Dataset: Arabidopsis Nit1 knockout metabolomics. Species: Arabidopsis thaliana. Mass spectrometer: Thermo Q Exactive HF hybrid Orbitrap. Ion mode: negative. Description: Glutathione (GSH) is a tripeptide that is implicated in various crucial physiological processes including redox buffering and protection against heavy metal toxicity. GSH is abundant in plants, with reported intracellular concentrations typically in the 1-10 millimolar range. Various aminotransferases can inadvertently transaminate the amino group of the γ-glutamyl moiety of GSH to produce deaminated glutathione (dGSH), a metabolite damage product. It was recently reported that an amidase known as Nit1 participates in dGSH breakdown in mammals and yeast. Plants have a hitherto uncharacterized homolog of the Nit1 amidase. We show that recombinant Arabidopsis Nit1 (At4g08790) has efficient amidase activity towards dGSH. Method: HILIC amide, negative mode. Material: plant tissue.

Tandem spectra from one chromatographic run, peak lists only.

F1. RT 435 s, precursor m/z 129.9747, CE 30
s [>40%]: 61.987 | w [<10%]: 52.319,55.383,122.551

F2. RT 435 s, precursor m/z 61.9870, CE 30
s [>40%]: 61.987

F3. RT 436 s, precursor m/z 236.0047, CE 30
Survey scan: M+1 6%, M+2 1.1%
s [>40%]: 61.987 | m [10-40%]: 142.998

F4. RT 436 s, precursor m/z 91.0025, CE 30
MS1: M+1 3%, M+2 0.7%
s [>40%]: 59.181,68.169,71.309,73.414,79.847

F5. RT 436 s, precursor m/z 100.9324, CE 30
s [>40%]: 100.932 | m [10-40%]: 73.028 | w [<10%]: 55.018,59.013,71.013,88.896

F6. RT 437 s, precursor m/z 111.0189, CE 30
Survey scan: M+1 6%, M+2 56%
s [>40%]: 83.013,111.019 | m [10-40%]: 83.878 | w [<10%]: 67.879

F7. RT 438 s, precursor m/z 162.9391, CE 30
s [>40%]: 61.987 | w [<10%]: 78.985

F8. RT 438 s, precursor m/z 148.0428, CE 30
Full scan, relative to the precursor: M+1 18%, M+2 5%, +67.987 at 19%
s [>40%]: 55.454,56.456,61.987,63.230,67.017,76.672,106.926

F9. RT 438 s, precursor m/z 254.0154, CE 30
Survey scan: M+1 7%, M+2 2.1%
s [>40%]: 61.987 | w [<10%]: 142.998

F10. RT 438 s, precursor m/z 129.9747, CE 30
s [>40%]: 61.987 | w [<10%]: 62.514,66.562,71.956

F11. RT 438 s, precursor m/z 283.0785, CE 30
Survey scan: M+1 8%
s [>40%]: 61.987 | w [<10%]: 112.984,151.025

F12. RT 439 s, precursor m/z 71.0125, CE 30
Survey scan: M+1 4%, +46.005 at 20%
s [>40%]: 71.013 | w [<10%]: 50.808,53.002
